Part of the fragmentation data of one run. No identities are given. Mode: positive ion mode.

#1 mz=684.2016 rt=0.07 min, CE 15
mz[147.0657]=146
mz[149.0464]=96
mz[207.0332]=397
mz[208.0344]=102
mz[221.0852]=366
mz[225.0445]=63
mz[266.9991]=304
mz[267.9933]=50
mz[268.9973]=54
mz[281.0515]=299
mz[282.0499]=145
mz[283.0499]=42
mz[290.8160]=46
mz[324.9826]=121
mz[324.9902]=109
mz[325.9862]=95
mz[341.0170]=999
mz[342.0157]=239
mz[342.0238]=60
mz[343.0164]=189
mz[355.0700]=446
mz[356.0708]=160
mz[400.9851]=130
mz[401.9830]=78
mz[429.0866]=347
mz[430.0882]=276
mz[431.0874]=194
mz[684.1999]=122

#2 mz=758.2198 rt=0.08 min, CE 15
mz[147.0664]=240
mz[149.0467]=53
mz[207.0330]=219
mz[208.0347]=50
mz[221.0842]=306
mz[222.0871]=48
mz[225.0434]=42
mz[266.9996]=192
mz[281.0509]=999
mz[282.0520]=357
mz[283.0493]=149
mz[299.0592]=58
mz[324.9889]=49
mz[326.9649]=184
mz[327.9720]=42
mz[341.0180]=421
mz[342.0181]=156
mz[343.0168]=75
mz[355.0706]=238
mz[356.0654]=41
mz[415.0295]=83
mz[416.0400]=45
mz[429.0878]=190
mz[430.0905]=52
mz[503.1091]=163
mz[504.1097]=53
mz[505.1027]=48
mz[758.2202]=131

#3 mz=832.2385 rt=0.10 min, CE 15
mz[147.0671]=146
mz[207.0321]=228
mz[221.0838]=585
mz[222.0828]=53
mz[222.0909]=40
mz[223.0769]=40
mz[266.9990]=409
mz[267.9986]=103
mz[281.0519]=824
mz[282.0519]=268
mz[283.0469]=40
mz[299.0642]=41
mz[326.9561]=48
mz[326.9682]=116
mz[341.0174]=363
mz[342.0162]=59
mz[355.0695]=999
mz[356.0712]=397
mz[357.0636]=164
mz[357.0723]=114
mz[400.9843]=114
mz[401.9811]=42
mz[415.0274]=38
mz[415.0400]=95
mz[417.0350]=49
mz[429.0839]=39
mz[430.0948]=49
mz[832.2355]=242

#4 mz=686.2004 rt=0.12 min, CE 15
mz[147.0661]=183
mz[149.0458]=113
mz[207.0328]=310
mz[221.0860]=393
mz[222.0873]=314
mz[223.0816]=179
mz[266.9991]=398
mz[267.0053]=106
mz[267.9996]=234
mz[268.9980]=196
mz[281.0519]=335
mz[282.0525]=173
mz[283.0498]=201
mz[341.0185]=896
mz[342.0191]=734
mz[343.0154]=999
mz[344.0247]=95
mz[355.0704]=253
mz[356.0747]=185
mz[357.0670]=204
mz[401.9832]=95
mz[402.9753]=108
mz[430.0916]=314
mz[431.0885]=486
mz[432.0847]=137
mz[640.1493]=101
mz[642.1470]=99
mz[686.2023]=230

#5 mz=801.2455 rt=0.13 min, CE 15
mz[136.9527]=453
mz[165.0933]=289
mz[173.1301]=290
mz[173.1596]=511
mz[221.9045]=337
mz[223.7798]=349
mz[239.0974]=279
mz[281.0600]=302
mz[336.7258]=360
mz[355.7683]=314
mz[359.0624]=337
mz[482.8606]=511
mz[518.5848]=453
mz[524.4354]=395
mz[555.1274]=593
mz[559.4683]=349
mz[559.7186]=999
mz[562.2240]=302
mz[572.4564]=372
mz[574.8848]=441
mz[575.1942]=314
mz[589.4900]=430
mz[607.4554]=418
mz[627.2755]=290
mz[629.4108]=349
mz[666.4324]=430
mz[738.4704]=372
mz[743.8958]=337

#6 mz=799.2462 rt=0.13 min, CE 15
mz[104.1080]=488
mz[107.0890]=733
mz[109.1008]=618
mz[267.9994]=466
mz[268.7334]=466
mz[281.0454]=444
mz[287.1417]=511
mz[299.0638]=533
mz[321.1331]=688
mz[338.3053]=799
mz[375.4433]=599
mz[383.2172]=644
mz[418.1341]=599
mz[432.4240]=466
mz[444.6811]=999
mz[462.4657]=799
mz[463.1900]=777
mz[546.7879]=533
mz[547.2996]=755
mz[662.5361]=755
mz[672.5886]=466
mz[683.8974]=621
mz[690.7621]=444
mz[712.9077]=599
mz[719.3593]=533
mz[763.8178]=466
mz[773.6602]=821
mz[782.5101]=511

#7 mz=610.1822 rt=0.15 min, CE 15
mz[147.0674]=176
mz[221.0838]=724
mz[222.0845]=187
mz[223.0857]=75
mz[250.9658]=109
mz[257.1842]=128
mz[257.2017]=222
mz[266.9960]=385
mz[267.0021]=548
mz[267.9927]=61
mz[268.0014]=204
mz[281.0490]=464
mz[282.0551]=71
mz[285.0054]=62
mz[326.9596]=54
mz[355.0685]=999
mz[355.0753]=462
mz[356.0659]=191
mz[356.0730]=111
mz[357.0676]=170
mz[357.0764]=77
mz[384.9528]=94
mz[400.9856]=344
mz[401.9837]=108
mz[401.9926]=68
mz[415.0382]=77
mz[610.1788]=64
mz[610.1895]=77

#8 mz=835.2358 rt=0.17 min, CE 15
mz[147.0658]=175
mz[149.0475]=188
mz[207.0357]=228
mz[221.0855]=556
mz[222.0845]=292
mz[223.0808]=190
mz[229.0123]=128
mz[266.9973]=201
mz[267.9996]=143
mz[268.9986]=183
mz[281.0511]=635
mz[282.0508]=386
mz[283.0510]=326
mz[284.0536]=143
mz[328.9630]=157
mz[341.0211]=114
mz[343.0149]=230
mz[355.0701]=999
mz[356.0685]=314
mz[357.0615]=340
mz[357.0714]=317
mz[358.0695]=297
mz[417.0296]=116
mz[417.0387]=108
mz[658.5663]=115
mz[689.2363]=114
mz[710.5287]=125
mz[835.2425]=186

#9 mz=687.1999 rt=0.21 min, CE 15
mz[147.0662]=514
mz[148.0685]=187
mz[149.0598]=249
mz[207.0320]=508
mz[208.0300]=339
mz[209.0276]=266
mz[221.0828]=648
mz[222.0882]=505
mz[223.0797]=688
mz[227.1994]=194
mz[265.0135]=195
mz[266.9983]=441
mz[267.9980]=187
mz[283.0529]=332
mz[326.9776]=204
mz[341.0175]=827
mz[342.0155]=615
mz[343.0133]=739
mz[344.0155]=662
mz[355.0695]=999
mz[356.0725]=659
mz[357.0673]=935
mz[402.9835]=239
mz[430.0819]=185
mz[430.0943]=423
mz[431.0857]=948
mz[433.0803]=266
mz[687.1972]=280

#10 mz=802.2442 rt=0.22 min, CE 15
mz[107.0868]=363
mz[185.8767]=288
mz[244.7882]=363
mz[262.7588]=348
mz[266.8663]=242
mz[282.0507]=227
mz[285.2081]=560
mz[311.2589]=348
mz[417.1842]=333
mz[503.6566]=984
mz[504.1044]=454
mz[509.4659]=303
mz[516.1435]=303
mz[520.5267]=469
mz[533.4517]=303
mz[535.3450]=318
mz[555.6857]=318
mz[572.6330]=379
mz[587.7418]=454
mz[592.5356]=363
mz[601.5195]=469
mz[626.6417]=257
mz[636.4056]=318
mz[638.4363]=303
mz[660.5588]=999
mz[665.4373]=242
mz[685.2103]=363
mz[744.4606]=318

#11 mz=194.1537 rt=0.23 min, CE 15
mz[108.0798]=624
mz[110.0938]=354
mz[122.0864]=354
mz[125.0926]=500
mz[131.0713]=999
mz[136.1101]=500
mz[139.1227]=874
mz[148.1090]=562
mz[151.0630]=416
mz[151.1173]=346
mz[164.1056]=541
mz[167.1637]=728
mz[174.0112]=603
mz[179.1316]=603
mz[180.0639]=291
mz[181.0932]=500
mz[194.1525]=916

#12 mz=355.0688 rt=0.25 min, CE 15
mz[108.0806]=323
mz[123.0434]=323
mz[134.0423]=273
mz[182.0912]=695
mz[182.1654]=339
mz[194.1831]=430
mz[217.1703]=348
mz[222.9410]=695
mz[227.0848]=298
mz[230.8880]=273
mz[242.8419]=298
mz[247.1377]=588
mz[248.9930]=265
mz[250.3060]=414
mz[250.9556]=273
mz[250.9651]=999
mz[258.8529]=389
mz[266.9973]=984
mz[267.0050]=506
mz[278.7607]=339
mz[281.7419]=315
mz[295.0908]=372
mz[304.1357]=323
mz[315.9188]=397
mz[324.9905]=463
mz[328.0083]=356
mz[339.1888]=279
mz[340.1889]=290

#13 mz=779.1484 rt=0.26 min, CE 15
mz[267.0022]=143
mz[317.2293]=91
mz[351.0724]=149
mz[355.1844]=76
mz[364.4111]=97
mz[445.1155]=100
mz[477.3102]=82
mz[477.4154]=112
mz[487.8392]=94
mz[509.3109]=94
mz[523.4715]=100
mz[534.4658]=100
mz[536.0521]=94
mz[561.0481]=85
mz[565.2990]=94
mz[601.9149]=79
mz[604.9031]=112
mz[661.1036]=152
mz[674.9259]=82
mz[686.8436]=158
mz[701.5624]=119
mz[731.3276]=204
mz[757.3687]=91
mz[763.3734]=97
mz[775.9970]=116
mz[776.3602]=109
mz[779.1392]=999
mz[779.1600]=656

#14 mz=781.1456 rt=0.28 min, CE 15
mz[184.0719]=192
mz[238.8796]=221
mz[284.1110]=267
mz[300.3319]=215
mz[328.7885]=168
mz[356.8584]=163
mz[437.7616]=279
mz[481.9197]=168
mz[523.4681]=348
mz[524.6037]=157
mz[539.1580]=157
mz[544.7960]=203
mz[548.4802]=232
mz[591.9351]=168
mz[596.4366]=151
mz[603.2487]=151
mz[629.8783]=163
mz[630.4432]=192
mz[649.3391]=186
mz[673.2858]=151
mz[712.9193]=192
mz[713.7248]=209
mz[752.6927]=279
mz[760.4363]=227
mz[762.5272]=174
mz[767.9672]=163
mz[768.5894]=180
mz[781.1407]=999

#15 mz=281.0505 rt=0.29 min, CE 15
mz[109.0713]=231
mz[121.0138]=481
mz[122.0729]=250
mz[123.9782]=250
mz[147.1063]=347
mz[166.0822]=260
mz[178.1494]=250
mz[178.9653]=944
mz[181.1242]=221
mz[191.0013]=229
mz[191.9718]=212
mz[196.9763]=347
mz[204.1380]=250
mz[207.0310]=241
mz[209.0130]=202
mz[222.1817]=231
mz[222.9367]=568
mz[224.9182]=337
mz[226.1533]=664
mz[240.2354]=260
mz[248.9906]=999
mz[249.9923]=221
mz[250.9696]=877
mz[250.9974]=308
mz[251.2814]=202
mz[251.9642]=250
mz[265.0174]=366
mz[266.1950]=241

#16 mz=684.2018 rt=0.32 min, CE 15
mz[147.0651]=154
mz[149.0450]=41
mz[207.0334]=276
mz[208.0330]=84
mz[221.0843]=354
mz[222.0871]=60
mz[265.0175]=41
mz[266.9998]=243
mz[281.0502]=252
mz[283.0470]=58
mz[295.1058]=37
mz[324.9857]=72
mz[341.0184]=999
mz[342.0185]=293
mz[343.0167]=212
mz[355.0681]=248
mz[356.0656]=37
mz[356.0742]=125
mz[357.0657]=105
mz[359.0316]=61
mz[400.9842]=88
mz[401.9809]=40
mz[429.0822]=141
mz[429.0903]=390
mz[430.0893]=246
mz[431.0877]=120
mz[432.0856]=39
mz[684.1971]=125

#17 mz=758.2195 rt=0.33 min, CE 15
mz[147.0664]=253
mz[148.0688]=32
mz[149.0456]=80
mz[207.0326]=187
mz[221.0861]=273
mz[222.0845]=58
mz[267.0013]=81
mz[281.0509]=999
mz[282.0505]=213
mz[283.0482]=161
mz[284.0479]=35
mz[324.9855]=35
mz[326.9626]=114
mz[326.9714]=49
mz[327.9664]=40
mz[341.0171]=430
mz[342.0173]=180
mz[343.0169]=95
mz[355.0701]=188
mz[356.0692]=52
mz[415.0366]=120
mz[429.0854]=64
mz[429.0954]=41
mz[430.0882]=32
mz[503.1086]=118
mz[504.1056]=38
mz[505.1024]=56
mz[758.2220]=123

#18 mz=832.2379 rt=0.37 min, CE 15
mz[147.0656]=172
mz[149.0609]=37
mz[207.0310]=109
mz[221.0850]=479
mz[222.0868]=91
mz[266.9983]=218
mz[267.9989]=73
mz[281.0504]=663
mz[282.0469]=72
mz[282.0546]=95
mz[283.0508]=66
mz[285.0105]=55
mz[299.0637]=46
mz[326.9628]=158
mz[327.9629]=42
mz[341.0176]=287
mz[342.0223]=44
mz[343.0154]=72
mz[355.0690]=999
mz[356.0652]=199
mz[356.0728]=151
mz[357.0685]=156
mz[400.9782]=48
mz[401.9779]=38
mz[415.0394]=96
mz[429.0832]=50
mz[430.0864]=50
mz[832.2339]=162

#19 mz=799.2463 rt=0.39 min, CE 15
mz[128.9860]=372
mz[160.9673]=244
mz[196.8873]=288
mz[288.7813]=188
mz[289.9855]=248
mz[319.2924]=204
mz[328.2470]=232
mz[347.3904]=192
mz[356.3057]=288
mz[360.8900]=204
mz[369.2910]=999
mz[394.6800]=240
mz[420.8829]=196
mz[426.0161]=248
mz[467.2845]=196
mz[468.0024]=244
mz[488.7497]=220
mz[496.5603]=232
mz[513.2575]=200
mz[520.2703]=232
mz[530.2960]=216
mz[609.0480]=316
mz[625.1265]=192
mz[641.8562]=220
mz[662.2954]=284
mz[688.2428]=196
mz[782.0025]=188
mz[792.4335]=188

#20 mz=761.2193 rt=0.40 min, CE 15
mz[147.0654]=425
mz[148.0681]=163
mz[149.0419]=190
mz[149.0631]=125
mz[207.0278]=232
mz[207.0335]=248
mz[221.0844]=270
mz[222.0847]=108
mz[223.0810]=298
mz[264.9487]=108
mz[281.0513]=999
mz[282.0503]=959
mz[283.0489]=822
mz[326.9654]=131
mz[329.9686]=104
mz[341.0192]=448
mz[342.0165]=368
mz[343.0135]=265
mz[343.0238]=172
mz[344.0169]=153
mz[355.0717]=108
mz[417.0345]=319
mz[430.0940]=113
mz[431.0793]=169
mz[432.0942]=121
mz[471.2512]=201
mz[505.1084]=152
mz[761.2185]=280

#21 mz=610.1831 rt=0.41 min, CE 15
mz[147.0655]=127
mz[149.0439]=71
mz[207.0300]=99
mz[221.0826]=417
mz[222.0827]=70
mz[239.0946]=47
mz[250.9695]=79
mz[265.0169]=64
mz[265.8250]=57
mz[266.9920]=109
mz[266.9995]=652
mz[267.9964]=171
mz[268.9982]=185
mz[281.0500]=477
mz[282.0508]=142
mz[326.9679]=197
mz[328.9676]=64
mz[341.0222]=63
mz[342.0276]=71
mz[355.0692]=999
mz[355.0769]=355
mz[356.0688]=343
mz[357.0697]=99
mz[385.9522]=79
mz[400.9730]=56
mz[400.9840]=253
mz[401.9912]=130
mz[402.9807]=69

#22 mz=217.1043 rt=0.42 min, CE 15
mz[103.0541]=425
mz[105.0708]=999
mz[106.0633]=524
mz[106.0696]=500
mz[123.0974]=425
mz[146.0770]=575
mz[146.1165]=895
mz[151.1249]=475
mz[160.1379]=575
mz[161.0711]=674
mz[164.7963]=500
mz[188.9858]=499
mz[200.2378]=500
mz[217.1074]=500

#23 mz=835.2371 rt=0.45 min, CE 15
mz[147.0655]=405
mz[180.0183]=302
mz[207.0312]=218
mz[209.0315]=242
mz[221.0864]=801
mz[222.0864]=290
mz[223.0825]=240
mz[266.9986]=622
mz[268.9914]=181
mz[281.0457]=289
mz[281.0516]=809
mz[282.0536]=565
mz[283.0476]=631
mz[328.9658]=310
mz[341.0243]=277
mz[343.0199]=185
mz[355.0679]=999
mz[356.0726]=658
mz[357.0691]=608
mz[358.0732]=321
mz[361.2261]=175
mz[402.9844]=226
mz[415.0409]=177
mz[431.0835]=255
mz[505.0990]=162
mz[563.6978]=222
mz[644.1000]=218
mz[758.5137]=212

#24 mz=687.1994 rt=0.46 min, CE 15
mz[147.0678]=367
mz[207.0336]=754
mz[208.0344]=222
mz[209.0290]=271
mz[221.0843]=571
mz[222.0862]=358
mz[266.9998]=244
mz[281.0473]=253
mz[282.0514]=224
mz[301.0617]=218
mz[324.9901]=218
mz[341.0138]=489
mz[342.0187]=342
mz[343.0110]=419
mz[343.0179]=999
mz[344.0128]=379
mz[345.0116]=296
mz[355.0678]=390
mz[356.0724]=220
mz[357.0668]=336
mz[390.9655]=317
mz[402.9887]=253
mz[430.0903]=378
mz[431.0803]=396
mz[431.0914]=622
mz[432.0890]=329
mz[464.8245]=602
mz[687.1996]=455

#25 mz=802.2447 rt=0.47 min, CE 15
mz[161.1340]=184
mz[268.8472]=218
mz[281.0489]=228
mz[283.0558]=413
mz[366.1694]=586
mz[382.2235]=218
mz[394.6517]=253
mz[440.7225]=253
mz[506.0003]=425
mz[533.7483]=207
mz[538.5861]=218
mz[552.1252]=230
mz[585.4390]=264
mz[591.5044]=195
mz[601.2338]=218
mz[609.2302]=505
mz[634.6260]=218
mz[665.4236]=425
mz[665.6518]=505
mz[665.9790]=999
mz[686.5296]=299
mz[732.1465]=195
mz[746.6238]=287
mz[751.3422]=218
mz[767.5904]=195
mz[768.9845]=333
mz[783.9306]=390
mz[798.1348]=471

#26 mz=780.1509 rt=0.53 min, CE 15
mz[132.1417]=251
mz[206.7657]=408
mz[212.9327]=198
mz[274.7123]=453
mz[284.2693]=239
mz[344.0134]=243
mz[408.0204]=198
mz[444.7068]=202
mz[481.0772]=251
mz[481.1891]=259
mz[485.7994]=342
mz[500.9782]=276
mz[506.5060]=218
mz[543.0588]=272
mz[544.1948]=194
mz[552.1056]=194
mz[561.6447]=214
mz[574.9856]=198
mz[604.3940]=239
mz[640.7537]=202
mz[655.8992]=222
mz[677.9191]=226
mz[706.4659]=243
mz[713.3215]=247
mz[732.9299]=210
mz[758.2260]=297
mz[771.6656]=255
mz[780.1461]=999

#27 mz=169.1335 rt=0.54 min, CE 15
mz[126.1289]=426
mz[130.0768]=397
mz[141.0622]=264
mz[141.0726]=881
mz[169.1332]=999

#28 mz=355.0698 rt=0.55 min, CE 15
mz[131.0630]=108
mz[148.1152]=177
mz[170.9057]=108
mz[178.9622]=258
mz[206.9963]=135
mz[214.9565]=102
mz[222.9330]=188
mz[223.0975]=129
mz[226.9131]=102
mz[232.1441]=129
mz[240.9472]=124
mz[250.9590]=124
mz[250.9684]=724
mz[266.2875]=135
mz[266.9988]=999
mz[267.9908]=124
mz[268.9760]=339
mz[285.8115]=124
mz[294.2755]=124
mz[310.2841]=194
mz[317.3770]=108
mz[324.9924]=522
mz[326.9995]=113
mz[338.2794]=167
mz[340.9779]=129
mz[341.0143]=226
mz[350.2827]=124
mz[355.0681]=258

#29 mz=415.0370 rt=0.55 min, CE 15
mz[107.0854]=62
mz[111.0452]=49
mz[121.0286]=52
mz[144.1045]=62
mz[212.1090]=57
mz[239.0686]=65
mz[249.0997]=62
mz[266.2417]=55
mz[278.7343]=999
mz[295.1927]=104
mz[303.1460]=104
mz[307.3087]=52
mz[326.9658]=967
mz[327.9669]=499
mz[328.9530]=125
mz[328.9626]=91
mz[328.9706]=49
mz[344.7373]=94
mz[359.3752]=62
mz[370.9305]=65
mz[384.9478]=193
mz[386.9656]=55
mz[387.3773]=75
mz[400.9858]=99
mz[400.9931]=56
mz[401.9853]=127
mz[411.3665]=133
mz[415.0370]=78

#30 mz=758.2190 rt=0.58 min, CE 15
mz[147.0663]=261
mz[149.0455]=105
mz[207.0278]=49
mz[207.0333]=202
mz[208.0309]=53
mz[221.0846]=323
mz[266.9922]=49
mz[266.9978]=105
mz[281.0507]=999
mz[282.0498]=328
mz[283.0470]=148
mz[326.9662]=127
mz[327.9660]=64
mz[341.0157]=495
mz[341.0237]=144
mz[342.0156]=144
mz[343.0165]=75
mz[355.0708]=192
mz[356.0721]=71
mz[357.0622]=48
mz[400.9873]=71
mz[415.0346]=260
mz[416.0362]=57
mz[429.0854]=185
mz[429.0948]=54
mz[503.1061]=146
mz[758.2134]=59
mz[758.2291]=48

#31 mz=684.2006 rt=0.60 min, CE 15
mz[147.0658]=228
mz[148.0668]=45
mz[149.0465]=79
mz[207.0319]=301
mz[221.0835]=437
mz[222.0857]=81
mz[223.0614]=42
mz[225.0424]=52
mz[266.9971]=277
mz[267.9996]=156
mz[281.0511]=252
mz[282.0529]=104
mz[324.9861]=88
mz[326.9672]=49
mz[341.0172]=999
mz[342.0156]=170
mz[342.0237]=83
mz[343.0147]=212
mz[343.0268]=54
mz[355.0706]=373
mz[356.0722]=94
mz[357.0661]=103
mz[400.9810]=80
mz[400.9907]=86
mz[429.0873]=525
mz[430.0896]=162
mz[431.0867]=147
mz[684.1973]=120

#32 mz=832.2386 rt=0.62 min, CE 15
mz[147.0655]=163
mz[148.0668]=67
mz[149.0430]=58
mz[207.0336]=159
mz[221.0845]=451
mz[222.0869]=72
mz[267.0004]=363
mz[267.9995]=105
mz[281.0510]=751
mz[282.0494]=215
mz[283.0477]=78
mz[326.9694]=126
mz[341.0177]=329
mz[342.0147]=54
mz[344.0213]=42
mz[355.0694]=999
mz[356.0688]=308
mz[356.0811]=64
mz[357.0690]=133
mz[400.9852]=142
mz[402.9836]=51
mz[415.0284]=40
mz[415.0374]=200
mz[416.0374]=46
mz[429.0885]=152
mz[503.1031]=70
mz[504.1079]=97
mz[832.2349]=190

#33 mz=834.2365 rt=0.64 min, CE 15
mz[147.0642]=228
mz[207.0306]=101
mz[207.0372]=125
mz[208.0342]=115
mz[221.0853]=608
mz[222.0829]=340
mz[222.0900]=153
mz[223.0847]=102
mz[266.9989]=424
mz[268.0024]=86
mz[281.0502]=839
mz[282.0517]=487
mz[283.0493]=354
mz[326.9684]=170
mz[327.9703]=84
mz[328.9614]=130
mz[335.6989]=109
mz[341.0180]=303
mz[355.0694]=999
mz[355.0785]=187
mz[356.0683]=735
mz[357.0573]=102
mz[357.0704]=346
mz[358.0705]=141
mz[401.9869]=109
mz[429.0888]=101
mz[430.0883]=83
mz[834.2344]=149

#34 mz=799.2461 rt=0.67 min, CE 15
mz[122.1067]=588
mz[184.0702]=493
mz[184.0751]=999
mz[209.0118]=937
mz[262.7541]=349
mz[285.8425]=414
mz[313.2725]=370
mz[369.7054]=349
mz[396.9000]=588
mz[415.1785]=545
mz[417.2651]=370
mz[424.3498]=349
mz[430.7107]=414
mz[457.2336]=327
mz[488.5770]=436
mz[508.3915]=458
mz[509.3137]=632
mz[522.6159]=436
mz[525.4769]=349
mz[526.7640]=480
mz[541.4301]=545
mz[551.2841]=763
mz[648.5646]=414
mz[661.6225]=370
mz[742.3874]=959
mz[749.8328]=480
mz[772.6252]=501
mz[780.6513]=414

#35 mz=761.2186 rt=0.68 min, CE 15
mz[147.0649]=470
mz[209.0299]=227
mz[221.0843]=445
mz[223.0869]=178
mz[266.9958]=187
mz[281.0503]=999
mz[282.0516]=738
mz[283.0490]=666
mz[283.0564]=210
mz[284.0472]=363
mz[299.0606]=130
mz[301.0582]=133
mz[325.9832]=178
mz[326.9613]=305
mz[341.0177]=309
mz[342.0192]=366
mz[343.0083]=239
mz[343.0148]=176
mz[343.0239]=139
mz[344.0129]=130
mz[356.0604]=202
mz[356.0729]=215
mz[357.0674]=149
mz[359.0300]=127
mz[415.0368]=120
mz[429.0815]=129
mz[429.0874]=197
mz[430.0870]=173

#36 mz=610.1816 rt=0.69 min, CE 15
mz[147.0669]=88
mz[221.0834]=502
mz[222.0873]=71
mz[223.0845]=47
mz[239.0927]=59
mz[250.9688]=60
mz[265.0162]=56
mz[267.0003]=813
mz[267.9962]=118
mz[268.0030]=48
mz[268.9955]=89
mz[281.0508]=337
mz[282.0511]=107
mz[283.0528]=124
mz[284.0466]=74
mz[285.0131]=73
mz[285.0479]=46
mz[295.1044]=48
mz[318.2928]=48
mz[326.9600]=50
mz[326.9683]=105
mz[355.0684]=999
mz[356.0672]=309
mz[357.0711]=199
mz[400.9846]=171
mz[415.0360]=61
mz[536.8747]=63
mz[610.1864]=101

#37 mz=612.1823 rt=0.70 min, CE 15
mz[147.0654]=159
mz[148.0662]=135
mz[207.0337]=386
mz[221.0815]=433
mz[221.0878]=168
mz[222.0822]=255
mz[222.0897]=259
mz[223.0860]=649
mz[266.9980]=593
mz[267.9948]=474
mz[268.0051]=366
mz[268.9938]=823
mz[281.0472]=202
mz[281.0539]=617
mz[282.0506]=613
mz[283.0451]=137
mz[286.0071]=231
mz[327.9682]=283
mz[328.9593]=291
mz[355.0697]=948
mz[356.0614]=170
mz[356.0719]=702
mz[357.0663]=999
mz[364.6525]=147
mz[401.9808]=202
mz[415.0234]=139
mz[450.5236]=139
mz[499.2406]=139

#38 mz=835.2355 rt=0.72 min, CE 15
mz[147.0655]=205
mz[221.0847]=966
mz[222.0839]=191
mz[266.9981]=367
mz[281.0449]=241
mz[281.0532]=454
mz[282.0515]=409
mz[283.0450]=524
mz[328.9667]=176
mz[341.0169]=333
mz[342.0198]=399
mz[343.0209]=332
mz[355.0701]=911
mz[356.0629]=159
mz[356.0733]=249
mz[357.0646]=999
mz[357.0728]=353
mz[358.0648]=162
mz[397.2823]=174
mz[401.9803]=205
mz[416.0318]=402
mz[431.0800]=268
mz[505.1135]=164
mz[549.4840]=167
mz[556.2690]=176
mz[586.8074]=152
mz[670.0433]=157
mz[835.2349]=243

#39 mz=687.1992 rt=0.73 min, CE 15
mz[149.0475]=349
mz[207.0305]=345
mz[207.0361]=387
mz[208.0369]=223
mz[209.0260]=263
mz[218.8526]=216
mz[221.0844]=499
mz[222.0827]=363
mz[223.0835]=394
mz[268.9952]=565
mz[281.0480]=359
mz[282.0492]=377
mz[283.0484]=442
mz[326.9875]=349
mz[341.0127]=288
mz[341.0225]=290
mz[342.0204]=956
mz[343.0087]=602
mz[343.0182]=999
mz[344.0140]=525
mz[355.0693]=440
mz[356.0694]=423
mz[357.0677]=513
mz[429.0873]=363
mz[431.0893]=496
mz[432.0900]=282
mz[433.0824]=310
mz[687.2068]=266

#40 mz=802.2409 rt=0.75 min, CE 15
mz[112.8943]=533
mz[239.0922]=350
mz[254.1769]=433
mz[258.8761]=799
mz[272.0751]=383
mz[284.2646]=400
mz[319.7487]=649
mz[322.7163]=782
mz[370.2793]=333
mz[383.1837]=316
mz[429.0865]=433
mz[494.2354]=366
mz[500.7472]=400
mz[540.9152]=466
mz[577.9200]=999
mz[578.5911]=450
mz[586.5181]=516
mz[634.9398]=450
mz[647.1298]=350
mz[660.9402]=450
mz[665.4224]=437
mz[669.1856]=333
mz[707.3099]=566
mz[756.7667]=366
mz[765.4022]=500
mz[770.4883]=383
mz[784.5629]=400
mz[796.8625]=450

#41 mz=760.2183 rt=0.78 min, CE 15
mz[147.0644]=288
mz[147.0685]=240
mz[149.0631]=335
mz[207.0319]=300
mz[221.0852]=631
mz[222.0848]=165
mz[281.0482]=999
mz[281.0563]=709
mz[282.0503]=922
mz[283.0472]=606
mz[283.0562]=123
mz[284.0497]=146
mz[326.9641]=250
mz[328.9620]=178
mz[341.0115]=228
mz[341.0182]=621
mz[342.0172]=655
mz[343.0124]=419
mz[355.0711]=284
mz[356.0719]=202
mz[415.0403]=140
mz[416.0375]=170
mz[417.0374]=158
mz[430.0877]=293
mz[431.0840]=125
mz[504.1107]=165
mz[595.0307]=157
mz[760.2124]=305

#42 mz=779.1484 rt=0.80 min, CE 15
mz[144.1458]=88
mz[161.9435]=270
mz[227.2006]=117
mz[251.2035]=99
mz[252.2817]=128
mz[283.2625]=110
mz[299.2328]=223
mz[310.2394]=128
mz[314.8509]=106
mz[343.0230]=102
mz[356.0734]=135
mz[361.0269]=117
mz[373.1021]=139
mz[442.8574]=347
mz[447.9807]=110
mz[480.2505]=80
mz[483.1625]=80
mz[497.4915]=121
mz[509.4621]=86
mz[581.8590]=117
mz[617.6511]=135
mz[666.0670]=95
mz[688.9131]=164
mz[726.2238]=102
mz[727.4109]=84
mz[751.6655]=99
mz[766.9070]=102
mz[779.1519]=999

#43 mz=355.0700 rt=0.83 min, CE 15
mz[116.9077]=458
mz[144.9879]=245
mz[174.1266]=223
mz[184.1113]=212
mz[228.1508]=294
mz[250.9666]=866
mz[250.9755]=404
mz[252.2477]=400
mz[266.9989]=799
mz[268.0020]=787
mz[270.0959]=270
mz[284.1606]=223
mz[285.0064]=400
mz[294.9374]=259
mz[299.1258]=329
mz[299.1409]=494
mz[312.9500]=234
mz[319.2445]=223
mz[324.9932]=578
mz[325.3297]=247
mz[326.9559]=212
mz[326.9648]=223
mz[326.9876]=435
mz[328.9992]=411
mz[337.1653]=200
mz[339.1839]=999
mz[341.0140]=578
mz[342.0161]=282

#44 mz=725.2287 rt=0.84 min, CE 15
mz[107.0762]=744
mz[156.9925]=593
mz[160.8995]=420
mz[176.8770]=553
mz[178.1172]=404
mz[239.0847]=425
mz[281.0450]=319
mz[282.0486]=446
mz[283.0491]=468
mz[283.2624]=680
mz[291.2370]=659
mz[341.0237]=999
mz[408.2432]=617
mz[453.3572]=446
mz[454.3538]=659
mz[494.6049]=298
mz[521.1473]=510
mz[530.2950]=638
mz[543.2365]=468
mz[563.3633]=340
mz[587.0245]=786
mz[618.6508]=489
mz[654.0807]=468
mz[685.4387]=914
mz[696.6729]=446
mz[708.6899]=425
mz[710.5398]=425

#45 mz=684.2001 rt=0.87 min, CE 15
mz[147.0655]=246
mz[148.0691]=48
mz[207.0278]=88
mz[207.0324]=278
mz[221.0838]=481
mz[222.0851]=103
mz[225.0402]=61
mz[266.9915]=80
mz[266.9997]=389
mz[268.9951]=68
mz[281.0533]=246
mz[282.0498]=63
mz[283.0479]=72
mz[324.9848]=162
mz[341.0174]=999
mz[342.0193]=373
mz[343.0090]=66
mz[343.0184]=160
mz[355.0686]=341
mz[356.0648]=60
mz[356.0751]=88
mz[357.0623]=49
mz[359.0249]=57
mz[400.9862]=148
mz[429.0869]=478
mz[430.0902]=155
mz[431.0861]=109
mz[684.2011]=141

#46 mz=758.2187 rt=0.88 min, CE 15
mz[147.0655]=246
mz[149.0443]=81
mz[207.0339]=208
mz[208.0346]=53
mz[221.0797]=90
mz[221.0866]=177
mz[225.0444]=44
mz[267.0013]=79
mz[281.0514]=999
mz[282.0518]=380
mz[283.0479]=108
mz[324.9840]=62
mz[326.9626]=86
mz[326.9712]=47
mz[341.0174]=386
mz[342.0098]=37
mz[342.0208]=76
mz[343.0161]=49
mz[355.0701]=180
mz[356.0711]=38
mz[415.0332]=106
mz[415.0418]=39
mz[416.0374]=73
mz[417.0341]=55
mz[429.0871]=138
mz[503.1046]=105
mz[504.1075]=75
mz[758.2123]=95

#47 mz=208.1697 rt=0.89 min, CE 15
mz[111.0940]=23
mz[124.1100]=23
mz[136.0770]=29
mz[137.0833]=46
mz[153.0659]=45
mz[162.0915]=102
mz[163.0917]=63
mz[163.0998]=62
mz[163.1069]=26
mz[163.1304]=37
mz[165.1171]=37
mz[165.1339]=35
mz[176.1054]=124
mz[177.1096]=33
mz[177.1153]=88
mz[178.1226]=349
mz[179.1174]=60
mz[179.1254]=26
mz[179.1301]=23
mz[192.1385]=999
mz[193.1400]=113
mz[193.1445]=319
mz[193.1515]=47
mz[193.1710]=36
mz[194.1750]=28
mz[198.9750]=20
mz[208.1698]=657

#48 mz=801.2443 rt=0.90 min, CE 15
mz[112.8975]=213
mz[124.9998]=272
mz[178.8801]=285
mz[184.0668]=214
mz[184.0786]=214
mz[219.2120]=285
mz[220.9112]=238
mz[228.1604]=464
mz[266.9935]=357
mz[339.1964]=642
mz[359.0638]=250
mz[418.3702]=476
mz[428.4491]=250
mz[456.7211]=190
mz[460.7922]=333
mz[545.4445]=202
mz[588.6888]=547
mz[596.7616]=464
mz[637.6951]=999
mz[640.4363]=297
mz[643.5074]=214
mz[665.4135]=226
mz[665.4335]=274
mz[675.5784]=535
mz[697.2974]=226
mz[773.5728]=380
mz[775.6691]=250
mz[776.6882]=428

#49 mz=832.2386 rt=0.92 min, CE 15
mz[147.0663]=230
mz[149.0458]=105
mz[207.0329]=210
mz[208.0325]=58
mz[221.0850]=456
mz[222.0871]=68
mz[266.9986]=231
mz[267.0049]=56
mz[268.9948]=83
mz[281.0507]=725
mz[282.0530]=235
mz[283.0494]=95
mz[326.9695]=173
mz[341.0139]=169
mz[341.0208]=169
mz[342.0202]=87
mz[343.0195]=75
mz[355.0696]=999
mz[356.0688]=225
mz[356.0781]=132
mz[357.0562]=57
mz[357.0689]=163
mz[400.9828]=121
mz[415.0403]=91
mz[416.0362]=56
mz[417.0286]=54
mz[429.0838]=138
mz[832.2360]=201

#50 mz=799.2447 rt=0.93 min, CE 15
mz[124.9993]=415
mz[140.8355]=999
mz[332.7950]=446
mz[352.8203]=630
mz[432.8170]=415
mz[465.5089]=400
mz[472.6656]=369
mz[483.1819]=476
mz[487.4232]=353
mz[488.0171]=615
mz[506.4466]=476
mz[523.2475]=384
mz[530.7429]=369
mz[537.5146]=707
mz[571.3579]=692
mz[572.6392]=353
mz[594.8999]=353
mz[630.0586]=661
mz[630.7555]=492
mz[637.2020]=692
mz[669.8033]=461
mz[683.9429]=384
mz[687.6232]=430
mz[708.8995]=430
mz[755.2593]=461
mz[760.7074]=492
mz[768.8145]=369
mz[770.1851]=384

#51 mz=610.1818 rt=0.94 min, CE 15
mz[147.0659]=405
mz[149.0634]=83
mz[207.0318]=137
mz[221.0856]=552
mz[222.0847]=128
mz[239.0941]=62
mz[250.9658]=88
mz[265.0234]=52
mz[266.9987]=577
mz[268.0001]=211
mz[268.9887]=59
mz[269.0003]=54
mz[281.0527]=560
mz[283.0471]=138
mz[326.9598]=61
mz[341.0109]=97
mz[355.0681]=999
mz[356.0628]=55
mz[356.0743]=148
mz[357.0667]=161
mz[360.4082]=53
mz[375.2809]=59
mz[400.9816]=83
mz[400.9913]=60
mz[401.9830]=82
mz[487.8689]=55
mz[577.1274]=72
mz[610.1900]=67

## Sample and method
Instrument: Waters SYNAPT G2-S
